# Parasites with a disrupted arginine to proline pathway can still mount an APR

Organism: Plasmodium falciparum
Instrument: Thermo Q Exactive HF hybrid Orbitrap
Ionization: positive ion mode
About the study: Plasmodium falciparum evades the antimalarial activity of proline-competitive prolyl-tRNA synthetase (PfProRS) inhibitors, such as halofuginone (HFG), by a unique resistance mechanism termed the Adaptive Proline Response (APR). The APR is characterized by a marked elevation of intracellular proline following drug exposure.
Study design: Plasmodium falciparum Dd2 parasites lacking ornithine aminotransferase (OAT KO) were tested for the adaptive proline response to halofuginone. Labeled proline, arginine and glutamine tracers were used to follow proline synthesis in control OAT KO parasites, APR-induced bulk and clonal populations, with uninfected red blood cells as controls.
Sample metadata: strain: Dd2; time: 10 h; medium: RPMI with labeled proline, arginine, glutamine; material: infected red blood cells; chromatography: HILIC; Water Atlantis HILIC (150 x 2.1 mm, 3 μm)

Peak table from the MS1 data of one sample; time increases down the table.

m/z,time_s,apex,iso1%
577.518,311,2.6e6,42
575.502,311,2.3e6,39
603.534,311,1.7e6,40
599.502,311,1.5e6,39
202.071,311,1.3e6,9
156.065,311,7.9e5,8
625.517,311,7.6e5,44
601.518,311,7.5e5,42
466.174,311,5.2e5,-
261.036,311,4.2e5,-
187.060,312,3.5e6,-
223.081,312,2.5e6,-
196.169,312,1.9e6,-
449.148,312,6.3e5,21
139.039,312,4.7e5,-
123.044,312,3.8e5,-
118.065,312,7.1e5,-
100.075,312,2.3e6,-
145.049,313,8.5e5,-
198.185,313,3.4e6,-
158.027,313,2.1e6,-
118.065,313,7.4e5,-
205.070,314,3.5e6,-
168.065,314,1.5e6,-
268.103,314,1.3e6,12
165.113,314,7.3e5,-
151.039,314,6.1e5,-
157.024,315,9.9e5,-
158.027,315,2.3e6,6
477.334,315,4.4e5,25
195.087,315,5.3e5,-
168.065,316,1.4e6,-
150.055,316,8.8e5,-
98.512,316,4.3e5,-
145.049,316,1.9e6,8
123.044,316,1.4e6,-
95.049,316,8.6e5,10
151.039,316,8.6e5,11
138.049,316,4.8e5,-
259.121,317,1.5e6,-
